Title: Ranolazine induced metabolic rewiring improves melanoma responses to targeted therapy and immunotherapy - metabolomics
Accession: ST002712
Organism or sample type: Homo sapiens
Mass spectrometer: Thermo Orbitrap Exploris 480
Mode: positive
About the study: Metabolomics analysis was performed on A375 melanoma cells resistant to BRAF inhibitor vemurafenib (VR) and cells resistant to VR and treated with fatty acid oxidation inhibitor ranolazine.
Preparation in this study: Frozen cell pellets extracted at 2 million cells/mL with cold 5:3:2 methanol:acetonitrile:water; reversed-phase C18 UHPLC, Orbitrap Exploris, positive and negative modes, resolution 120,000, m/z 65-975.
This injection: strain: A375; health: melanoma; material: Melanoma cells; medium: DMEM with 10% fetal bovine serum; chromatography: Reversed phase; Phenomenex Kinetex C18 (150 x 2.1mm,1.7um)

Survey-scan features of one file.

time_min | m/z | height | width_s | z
2.53 | 175.098 | 8.8e4 | 4 | -
2.53 | 463.303 | 7.8e4 | 2 | -
2.53 | 176.093 | 4.5e4 | 3 | -
2.53 | 86.079 | 1.6e5 | 2 | -
2.53 | 502.316 | 1.6e5 | 1 | 1
2.53 | 564.332 | 1.2e5 | 2 | -
2.53 | 419.277 | 7.8e4 | 2 | -
2.53 | 507.272 | 7.4e4 | 1 | -
2.53 | 485.290 | 6.8e4 | 1 | -
2.53 | 139.123 | 4.8e4 | 9 | -
2.53 | 139.098 | 4.6e4 | 12 | -
2.54 | 184.986 | 6.2e5 | 8 | -
2.54 | 414.321 | 1.6e5 | 2 | 1
2.54 | 84.510 | 1.6e5 | 5 | -
2.54 | 370.295 | 8.5e4 | 2 | -
2.54 | 70.065 | 2.0e5 | 1 | -
2.54 | 72.081 | 1.6e5 | 4 | -
2.54 | 131.082 | 1.4e5 | 1 | -
2.54 | 125.107 | 1.4e5 | 1 | -
2.54 | 76.039 | 1.1e5 | 5 | -
2.54 | 454.374 | 8.7e4 | 4 | -
2.54 | 375.251 | 4.5e4 | 2 | -
2.55 | 101.071 | 4.4e5 | 10 | -
2.55 | 149.082 | 1.7e5 | 10 | -
2.55 | 178.109 | 6.4e4 | 4 | -
2.55 | 165.077 | 4.7e4 | 4 | -
2.55 | 146.980 | 5.8e5 | 1 | -
2.55 | 410.348 | 1.6e5 | 2 | -
2.55 | 415.303 | 7.0e4 | 2 | -
2.56 | 366.321 | 1.7e5 | 2 | -
2.56 | 371.277 | 9.7e4 | 2 | -
2.56 | 349.295 | 6.2e4 | 2 | -
2.56 | 299.110 | 6.0e5 | 27 | 1
2.56 | 146.980 | 5.7e5 | 1 | -
2.56 | 322.295 | 1.7e5 | 2 | -
2.56 | 327.251 | 1.7e5 | 2 | -
2.56 | 305.269 | 1.3e5 | 2 | -
2.56 | 99.014 | 7.9e4 | 2 | -
2.56 | 480.157 | 5.6e4 | 1 | -
2.57 | 463.131 | 1.0e5 | 1 | -
2.57 | 163.098 | 7.4e5 | 1 | 1
2.57 | 123.079 | 7.0e5 | 4 | -
2.57 | 188.000 | 4.6e5 | 2 | 1
2.57 | 179.093 | 4.3e5 | 1 | -
2.57 | 95.061 | 3.5e5 | 4 | -
2.57 | 98.071 | 3.0e5 | 2 | -
2.57 | 161.082 | 2.3e5 | 1 | -
2.57 | 96.068 | 2.3e5 | 2 | -
2.57 | 166.097 | 2.2e5 | 6 | -
2.57 | 167.093 | 1.7e5 | 2 | -
2.57 | 160.074 | 1.5e5 | 2 | -
2.57 | 211.206 | 1.4e5 | 2 | -
2.57 | 121.064 | 1.3e5 | 4 | -
2.57 | 82.053 | 1.2e5 | 2 | -
2.57 | 558.879 | 1.2e5 | 2 | 2
2.57 | 72.044 | 1.2e5 | 3 | -
2.57 | 148.087 | 1.1e5 | 4 | -
2.57 | 175.098 | 1.1e5 | 4 | -
2.57 | 200.093 | 9.8e4 | 3 | -
2.57 | 544.863 | 9.1e4 | 2 | 2
2.57 | 174.090 | 9.0e4 | 3 | -
2.57 | 241.630 | 8.7e4 | 2 | -
2.57 | 571.887 | 7.1e4 | 2 | 2
2.57 | 162.090 | 6.6e4 | 2 | -
2.57 | 507.272 | 4.6e4 | 1 | -
2.58 | 425.215 | 8.4e5 | 5 | 1
2.58 | 330.213 | 5.5e5 | 1 | 2
2.58 | 240.630 | 3.4e5 | 2 | 2
2.58 | 350.726 | 1.5e5 | 1 | 2
2.58 | 381.131 | 1.3e5 | 2 | -
2.58 | 140.068 | 1.3e5 | 2 | -
2.58 | 221.116 | 1.1e5 | 2 | -
2.58 | 557.870 | 9.5e4 | 2 | -
2.58 | 752.521 | 7.6e4 | 5 | -
2.58 | 199.603 | 6.3e4 | 2 | -
2.58 | 67.042 | 5.8e4 | 23 | -
2.58 | 219.119 | 5.5e4 | 2 | -
2.58 | 710.001 | 4.8e4 | 1 | 2
2.58 | 285.242 | 1.6e5 | 2 | -
2.58 | 805.556 | 7.6e4 | 7 | -
2.58 | 383.204 | 6.0e4 | 3 | -
2.59 | 146.980 | 6.3e5 | 1 | -
2.59 | 303.253 | 2.8e5 | 2 | 1
2.59 | 740.557 | 5.5e4 | 4 | 1
2.59 | 273.097 | 5.1e4 | 5 | -
2.59 | 194.115 | 5.0e4 | 6 | -
2.59 | 831.571 | 1.2e5 | 2 | -
2.59 | 729.524 | 8.5e4 | 4 | -
2.59 | 801.553 | 7.0e4 | 3 | -
2.59 | 423.308 | 6.3e4 | 3 | -
2.59 | 441.189 | 4.4e4 | 6 | -
2.60 | 90.008 | 1.2e5 | 1 | -
2.60 | 740.521 | 4.9e4 | 20 | -
2.61 | 378.321 | 4.0e5 | 2 | 1
2.61 | 122.071 | 2.8e5 | 2 | -
2.61 | 125.071 | 1.6e5 | 4 | -
2.61 | 227.409 | 1.2e5 | 7 | -
2.61 | 138.066 | 9.8e4 | 3 | -
2.61 | 79.029 | 5.9e4 | 2 | -
2.61 | 152.118 | 1.4e5 | 4 | -
2.61 | 112.520 | 6.6e4 | 5 | -
2.61 | 130.134 | 5.9e4 | 6 | -
2.61 | 127.106 | 4.9e4 | 5 | -
2.61 | 146.980 | 7.2e5 | 7 | -
2.61 | 184.986 | 5.6e5 | 5 | -
2.61 | 556.442 | 4.0e5 | 2 | 1
2.61 | 332.331 | 2.2e5 | 14 | 1
2.61 | 420.764 | 1.1e5 | 2 | -
2.61 | 217.105 | 1.0e5 | 23 | -
2.61 | 226.012 | 5.7e4 | 28 | -
2.61 | 601.472 | 4.7e4 | 2 | -
2.62 | 126.103 | 7.4e5 | 4 | -
2.62 | 111.092 | 6.6e5 | 2 | -
2.62 | 97.076 | 6.5e5 | 2 | 1
2.62 | 112.087 | 4.8e5 | 3 | -
2.62 | 153.113 | 4.0e5 | 4 | -
2.62 | 99.092 | 3.1e5 | 3 | -
2.62 | 167.129 | 2.6e5 | 4 | -
2.62 | 113.107 | 2.6e5 | 4 | -
2.62 | 138.103 | 2.4e5 | 2 | -
2.62 | 70.065 | 2.2e5 | 4 | -
2.62 | 151.098 | 1.9e5 | 4 | -
2.62 | 125.090 | 1.8e5 | 2 | -
2.62 | 114.074 | 1.8e5 | 2 | -
2.62 | 131.082 | 1.6e5 | 2 | -
2.62 | 84.081 | 1.5e5 | 10 | -
2.62 | 125.107 | 1.4e5 | 4 | -
2.62 | 101.107 | 1.3e5 | 6 | -
2.62 | 169.145 | 1.3e5 | 4 | -
2.62 | 114.103 | 1.2e5 | 5 | -
2.62 | 150.103 | 1.1e5 | 4 | -
2.62 | 154.134 | 1.0e5 | 7 | -
2.62 | 399.740 | 6.5e4 | 4 | -
2.62 | 149.095 | 5.6e4 | 6 | -
2.62 | 415.261 | 4.9e4 | 3 | -
2.62 | 400.748 | 4.7e4 | 12 | -
2.63 | 179.129 | 1.3e5 | 2 | -
2.63 | 181.145 | 1.2e5 | 3 | -
2.63 | 194.140 | 1.2e5 | 4 | -
2.63 | 202.135 | 1.1e5 | 2 | -
2.63 | 206.140 | 9.1e4 | 3 | -
2.63 | 196.156 | 8.4e4 | 3 | -
2.63 | 208.156 | 7.9e4 | 5 | -
2.63 | 166.134 | 7.2e4 | 3 | -
2.63 | 164.118 | 6.2e4 | 6 | -
2.63 | 193.145 | 5.6e4 | 3 | -
2.63 | 561.397 | 5.3e4 | 2 | -
2.63 | 191.129 | 5.2e4 | 2 | -
2.63 | 210.171 | 5.1e4 | 4 | -
2.63 | 94.053 | 4.9e4 | 6 | -
2.63 | 156.149 | 4.8e4 | 3 | -
2.63 | 178.134 | 4.7e4 | 5 | -
2.63 | 141.066 | 4.7e4 | 12 | -
2.63 | 220.156 | 4.7e4 | 2 | -
2.63 | 222.171 | 4.5e4 | 2 | -
2.63 | 86.060 | 4.5e4 | 16 | -
2.63 | 297.242 | 4.4e4 | 3 | -
2.63 | 512.416 | 7.0e5 | 2 | 1
2.63 | 90.507 | 1.7e5 | 6 | -
2.63 | 407.250 | 8.5e4 | 2 | -
2.63 | 688.521 | 7.1e4 | 2 | -
2.64 | 393.740 | 1.1e5 | 12 | -
2.64 | 112.520 | 5.9e4 | 1 | -
2.64 | 517.371 | 1.2e5 | 2 | 1
2.64 | 135.079 | 1.1e5 | 4 | -
2.64 | 197.103 | 6.4e4 | 8 | -
2.64 | 114.091 | 5.4e4 | 30 | -
2.65 | 473.345 | 2.9e5 | 2 | 1
2.65 | 136.087 | 2.3e5 | 2 | -
2.65 | 100.063 | 1.5e5 | 4 | -
2.65 | 644.495 | 1.1e5 | 2 | 1
2.65 | 195.123 | 8.8e4 | 18 | -
2.65 | 407.279 | 6.2e4 | 2 | -
2.65 | 124.051 | 5.9e4 | 2 | -
2.65 | 188.093 | 5.3e4 | 6 | -
2.65 | 429.319 | 6.9e5 | 2 | 1
2.65 | 363.311 | 1.9e5 | 2 | 1
2.65 | 407.337 | 4.9e4 | 3 | -
2.66 | 600.468 | 1.6e5 | 2 | 1
2.66 | 385.293 | 3.7e5 | 3 | 1
2.67 | 227.410 | 9.5e4 | 2 | -
2.67 | 112.087 | 3.8e5 | 1 | -
2.67 | 336.311 | 3.0e5 | 3 | -
2.67 | 155.129 | 2.1e5 | 1 | -
2.67 | 125.071 | 1.3e5 | 1 | -
2.67 | 427.245 | 6.8e4 | 2 | -
2.67 | 422.290 | 5.0e4 | 2 | -
2.68 | 128.118 | 9.4e5 | 1 | 1
2.68 | 126.103 | 6.8e5 | 1 | -
2.68 | 111.092 | 6.0e5 | 1 | -
2.68 | 110.071 | 5.5e5 | 2 | -
2.68 | 97.076 | 5.0e5 | 2 | -
2.68 | 101.071 | 3.8e5 | 1 | -
2.68 | 140.118 | 1.7e5 | 6 | -
2.68 | 129.066 | 1.3e5 | 1 | -
2.68 | 169.145 | 1.2e5 | 2 | -
2.68 | 112.519 | 4.5e4 | 5 | -
2.70 | 336.326 | 9.9e5 | 2 | 1
2.70 | 376.319 | 2.9e5 | 2 | 1
2.70 | 145.986 | 7.9e4 | 18 | -
